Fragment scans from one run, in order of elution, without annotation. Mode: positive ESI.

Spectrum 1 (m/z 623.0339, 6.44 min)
   peak_mz    rel_int
=====================
  269.9391         68
  289.9451         87
  291.9365         69
  331.9514        170
  351.9559        108
  353.9545         71
  393.9728        280
  413.9742        228
  415.9724        198
  455.9844        204
  457.9805         76
  475.9931        254
  477.9861        461
  478.9716         75
  540.0054        944
  541.0074        179
  558.0189        366
  623.0352        999

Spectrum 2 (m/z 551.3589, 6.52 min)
   peak_mz    rel_int
=====================
  104.1100        130
  125.0031         33
  152.0583         51
  184.0732        999
  185.0774         52
  258.1170         32
  357.2078         24
  367.3238         23
  461.2567         28
  551.3576        364

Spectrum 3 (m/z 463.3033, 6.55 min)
   peak_mz    rel_int
=====================
  133.0947         39
  135.1181         53
  136.9303         38
  200.0567         37
  213.1658         52
  219.0209         42
  294.3142        619
  312.3243         90
  315.1899         42
  337.1573         95
  338.1495         37
  341.3240         34
  392.2865         83
  463.3025        999

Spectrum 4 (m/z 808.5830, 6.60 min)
   peak_mz    rel_int
=====================
  125.0063         23
  146.9527         38
  146.9849        236
  184.0745        999
  185.0772         27
  465.2456         25
  467.2455         23
  504.3436         31
  603.5353         63
  604.5478         29
  625.4015         32
  625.5138        116
  626.5198         73
  627.5106         32
  749.5002        139
  750.5139         61
  751.5154         27
  808.5853        128

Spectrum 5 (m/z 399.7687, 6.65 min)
   peak_mz    rel_int
=====================
  125.0044         76
  163.0160        163
  181.0332         57
  184.0723        165
  199.0752         88
  264.2720         54
  311.2955        174
  313.2027        146
  321.2131        159
  331.2157        334
  337.2146        120
  338.1895         75
  339.2185        999
  340.2244        146
  341.2061         58
  357.2325        419
  358.2428         69
  380.2015         63

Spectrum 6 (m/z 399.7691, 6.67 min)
   peak_mz    rel_int
=====================
   95.0907         82
  124.9987        117
  134.0490        117
  143.0131         96
  163.0179        184
  184.0742        240
  199.0687        139
  216.9766         88
  311.2895        160
  313.2050         78
  321.2141        213
  331.2148        258
  332.1818         92
  339.2207        999
  340.2027         96
  343.2216         93
  357.2302        348
  358.2199        112

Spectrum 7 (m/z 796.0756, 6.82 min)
   peak_mz    rel_int
=====================
  146.9819        291
  147.9898         68
  184.0733        999
  185.0796        139
  504.3388        136
  599.4607         71
  599.4900         93
  599.5312         87
  625.5107        128
  626.5021         92
  723.4050         67
  723.4493        110
  723.4924        161
  749.3929         83
  749.5098         96
  750.5123         93
  782.5678        221
  783.5760        129

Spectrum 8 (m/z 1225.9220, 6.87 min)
   peak_mz    rel_int
=====================
  146.9846        100
  184.0738         84
  599.4846         82
  723.4094         64
  723.4879        253
  724.4879         72
  725.5205         72
  760.6066         59
  761.5989         68
  780.5197         76
  781.5648         72
  782.4321         56
  782.5674        999
  783.4511         84
  783.5746        504
  784.5748        156
  796.5662         56
  808.5751         80

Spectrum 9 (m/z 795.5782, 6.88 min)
   peak_mz    rel_int
=====================
  146.9801        255
  164.9908         95
  184.0738        999
  185.0790         87
  421.2276        242
  504.3404         80
  599.4645        143
  600.5143        107
  625.5609         87
  723.4954        213
  724.4963        221
  737.4597        105
  749.4849        135
  750.5084         92
  760.5569         79
  782.5592        252
  783.5645        119
  783.6035        106

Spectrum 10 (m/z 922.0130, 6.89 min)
   peak_mz    rel_int
=====================
  146.9625        119
  146.9858        322
  184.0723        108
  283.0143         66
  299.1219         68
  577.5189        147
  599.5059         77
  600.5106        126
  723.4033        100
  723.4553        129
  723.4872        171
  724.5093        145
  780.5758         62
  782.5164        208
  782.5737        369
  783.5668        228
  808.5694        147
  922.0181        999

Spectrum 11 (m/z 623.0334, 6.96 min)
   peak_mz    rel_int
=====================
  247.9326         64
  289.9406        115
  311.9486         67
  331.9536        192
  333.9496         72
  351.9598         96
  353.9589         82
  393.9653        232
  413.9755        179
  415.9690        154
  455.9886        160
  457.9911         86
  475.9965        275
  477.9890        415
  540.0049        926
  541.0120        180
  558.0177        413
  623.0330        999

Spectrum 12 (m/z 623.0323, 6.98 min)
   peak_mz    rel_int
=====================
  125.9941         71
  269.9375         84
  289.9390         85
  331.9523        179
  351.9626        145
  353.9519         78
  393.9680        222
  413.9711        205
  414.9724         60
  415.9778        192
  455.9855        189
  475.9925        272
  477.9895        519
  478.9893         80
  540.0075        974
  541.0056        127
  558.0156        348
  623.0311        999

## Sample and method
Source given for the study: animalia
Instrument: maXis
Preparation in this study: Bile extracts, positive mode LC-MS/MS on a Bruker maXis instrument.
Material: bile
Method: positive mode LC-MS/MS, maXis
Dataset: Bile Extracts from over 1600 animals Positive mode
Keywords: Bile Acids, Animals, Bile Salts
MassIVE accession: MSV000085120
